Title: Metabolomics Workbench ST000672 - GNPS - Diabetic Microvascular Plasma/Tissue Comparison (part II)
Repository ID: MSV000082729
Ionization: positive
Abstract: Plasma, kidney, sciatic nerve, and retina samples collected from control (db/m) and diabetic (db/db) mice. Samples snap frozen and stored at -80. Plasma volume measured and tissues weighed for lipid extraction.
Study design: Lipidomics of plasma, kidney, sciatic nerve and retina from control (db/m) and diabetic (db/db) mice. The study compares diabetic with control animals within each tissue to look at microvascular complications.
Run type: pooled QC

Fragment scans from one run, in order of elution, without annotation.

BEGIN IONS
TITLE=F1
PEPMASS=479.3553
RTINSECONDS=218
88.1131 100
89.1158 22
88.0795 4
END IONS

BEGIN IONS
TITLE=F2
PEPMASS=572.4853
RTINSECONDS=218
445.4026 100
463.4121 93
555.4548 63
572.4810 56
452.3483 47
377.3166 45
414.2740 31
519.4700 22
537.4403 21
512.4030 20
555.4250 19
512.3459 16
555.4353 15
501.4482 12
END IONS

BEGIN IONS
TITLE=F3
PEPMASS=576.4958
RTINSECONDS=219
559.4716 100
576.4921 85
279.2305 46
541.4650 14
523.4570 12
559.3972 5
261.2255 5
558.4604 5
375.3265 4
305.2516 4
449.3670 4
247.2428 3
151.1470 3
223.1632 3
END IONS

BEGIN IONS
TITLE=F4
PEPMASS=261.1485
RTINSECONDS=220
98.9760 100
140.0017 48
99.9796 29
141.0067 26
201.0177 23
160.0367 23
159.0363 20
158.9963 18
141.0403 14
201.0675 13
159.9956 11
200.0659 9
201.0896 9
201.0575 8
END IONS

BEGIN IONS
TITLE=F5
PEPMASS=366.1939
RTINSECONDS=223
279.0948 100
88.1133 45
366.1950 32
306.1581 12
201.0585 9
201.0475 9
223.1054 8
331.9580 8
324.1960 6
314.9204 4
282.1770 3
100.1089 2
END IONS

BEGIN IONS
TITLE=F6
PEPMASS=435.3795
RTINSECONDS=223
435.3821 100
417.3770 26
88.1145 5
417.3370 4
375.2556 3
123.1172 3
59.0621 2
256.9631 2
135.1104 1
84.0829 1
418.2279 1
184.0780 1
93.0717 1
157.0833 1
END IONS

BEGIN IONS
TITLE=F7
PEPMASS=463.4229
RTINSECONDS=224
463.4252 100
390.3365 16
445.3711 7
88.1134 6
123.1174 5
445.3092 4
446.1159 4
324.2923 3
362.3412 2
403.1927 2
380.2001 2
147.0661 2
341.0139 2
403.3580 1
END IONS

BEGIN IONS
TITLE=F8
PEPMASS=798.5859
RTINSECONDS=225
391.2838 100
149.0237 23
780.5533 16
279.1582 9
167.0336 7
184.0725 4
261.1483 4
408.3123 3
113.1339 3
END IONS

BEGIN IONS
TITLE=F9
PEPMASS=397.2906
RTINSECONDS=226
397.2908 100
285.1661 23
173.0445 18
155.0288 12
88.1147 7
339.1823 3
310.2072 3
276.9226 3
355.1960 2
337.2162 2
256.9692 2
379.1618 2
59.0631 2
143.1531 1
END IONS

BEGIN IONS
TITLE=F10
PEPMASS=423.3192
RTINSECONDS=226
214.9888 100
405.3706 62
197.0286 57
257.0363 49
88.1152 48
301.0182 35
405.3864 34
363.0327 29
196.9820 29
150.0369 25
165.0873 20
363.2653 19
338.1927 19
363.1268 10
END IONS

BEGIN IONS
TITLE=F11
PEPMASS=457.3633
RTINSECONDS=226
457.3617 100
397.2907 73
285.1660 12
173.0451 11
155.0300 8
303.2384 4
323.2242 3
415.3051 2
397.2334 2
305.2398 2
439.3788 2
414.9391 1
404.3894 1
END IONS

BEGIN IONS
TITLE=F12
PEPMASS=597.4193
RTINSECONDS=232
562.4917 100
580.5000 78
317.1806 41
319.2207 34
544.4809 30
526.4786 22
562.4666 13
319.1914 13
315.1516 11
281.2483 5
561.5380 4
END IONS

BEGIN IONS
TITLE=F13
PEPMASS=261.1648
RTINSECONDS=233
98.9756 100
140.0030 35
99.9785 27
158.9928 24
141.0383 19
160.0328 16
200.0569 15
160.0005 14
141.0053 13
159.0313 12
201.0959 9
201.0240 9
244.1597 7
99.9862 5
END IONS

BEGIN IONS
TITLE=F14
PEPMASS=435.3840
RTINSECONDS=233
435.3814 100
417.3728 24
399.3734 4
88.1124 4
305.2864 3
184.0711 3
352.2280 3
291.2638 2
135.1159 1
352.1943 1
67.0604 1
256.9682 1
59.0634 1
417.4040 1
END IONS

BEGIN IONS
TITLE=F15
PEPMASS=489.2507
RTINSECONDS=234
317.1096 100
204.9779 71
489.2542 36
416.3560 33
187.1050 18
160.9870 4
END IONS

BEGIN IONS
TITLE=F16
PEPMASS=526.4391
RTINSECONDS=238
526.4401 100
473.4354 89
88.1129 77
491.4423 54
184.0711 39
509.4049 26
473.4640 19
413.2494 14
491.4214 10
508.3599 8
89.0605 3
249.2440 3
END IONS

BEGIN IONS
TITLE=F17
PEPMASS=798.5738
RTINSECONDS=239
780.5504 100
391.2833 65
798.5626 62
184.0726 22
149.0224 16
279.1581 6
167.0326 5
261.1484 2
END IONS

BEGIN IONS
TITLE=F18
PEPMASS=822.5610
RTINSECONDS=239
804.5482 100
822.5551 96
184.0728 22
END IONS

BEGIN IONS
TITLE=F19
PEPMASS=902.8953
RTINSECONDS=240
886.3668 100
885.3642 70
768.2910 8
767.2878 8
808.3228 6
807.3193 6
887.3682 5
689.2411 3
649.2108 3
690.2456 2
902.8937 2
END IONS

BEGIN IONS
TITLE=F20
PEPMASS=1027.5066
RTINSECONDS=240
143.1542 100
1027.5055 84
967.3551 47
907.3394 11
143.1164 7
986.3074 5
983.3508 4
974.2582 3
908.3503 3
975.3063 3
985.3626 3
885.3461 2
END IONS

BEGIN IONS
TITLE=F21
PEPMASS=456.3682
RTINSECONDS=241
279.2324 100
421.3709 80
439.3823 74
281.2427 71
297.2456 43
299.2543 33
263.2321 33
415.2853 30
439.3405 26
261.2219 24
245.2259 24
415.2652 24
121.0983 17
351.3257 14
END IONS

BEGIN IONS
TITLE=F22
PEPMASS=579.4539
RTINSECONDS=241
579.4565 100
561.4864 18
562.4904 17
543.4748 12
544.4686 5
515.4853 2
525.4492 1
279.2330 1
526.4747 1
544.4904 1
463.3987 1
525.4722 1
413.3390 1
280.2355 1
END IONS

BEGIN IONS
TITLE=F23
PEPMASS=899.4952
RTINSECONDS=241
891.3807 100
892.4038 29
899.4880 12
812.5399 5
184.0718 4
END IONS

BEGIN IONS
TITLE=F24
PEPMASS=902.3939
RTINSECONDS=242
885.3637 100
886.3625 31
887.3095 18
767.2855 16
807.3165 13
887.7610 13
902.3915 12
689.2394 7
649.2089 6
886.8843 4
887.5438 3
887.0834 3
729.2697 3
882.5410 3
END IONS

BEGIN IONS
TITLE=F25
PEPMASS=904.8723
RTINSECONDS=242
888.3746 100
887.3720 89
885.3656 32
886.3670 14
904.8622 8
769.2933 8
809.3239 5
770.2962 4
889.3758 3
810.3307 3
767.2858 3
768.2898 3
691.2466 3
808.3211 2
END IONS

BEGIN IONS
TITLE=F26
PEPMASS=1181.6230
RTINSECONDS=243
885.3643 100
886.3691 26
902.3903 18
907.3495 8
767.2872 5
887.3837 4
576.4935 4
903.3937 4
1181.6057 4
902.8860 4
1181.6400 3
437.4413 2
END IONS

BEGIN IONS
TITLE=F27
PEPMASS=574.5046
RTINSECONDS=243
557.4636 100
437.4337 66
539.4600 37
419.4240 33
465.4279 32
521.4437 15
401.4124 8
321.3176 4
473.3624 4
223.2072 4
241.2135 3
339.3424 3
359.2941 3
227.1969 3
END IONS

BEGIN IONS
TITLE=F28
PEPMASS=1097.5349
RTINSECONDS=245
885.3658 100
886.3697 25
902.3931 23
903.3976 4
902.8974 4
767.2872 3
391.2841 3
807.3189 2
END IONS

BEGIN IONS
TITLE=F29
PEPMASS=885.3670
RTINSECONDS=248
885.3646 100
767.2876 14
807.3190 11
689.2402 6
649.2100 5
729.2697 2
571.1612 2
882.5391 1
119.0859 1
611.1940 1
END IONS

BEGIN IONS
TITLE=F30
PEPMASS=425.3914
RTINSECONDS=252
88.1132 100
407.3887 49
408.3414 30
239.1473 20
365.2617 17
240.1520 14
59.0636 12
172.9773 11
102.1269 10
338.1831 10
210.1521 10
149.0270 10
244.9083 9
389.3621 8
END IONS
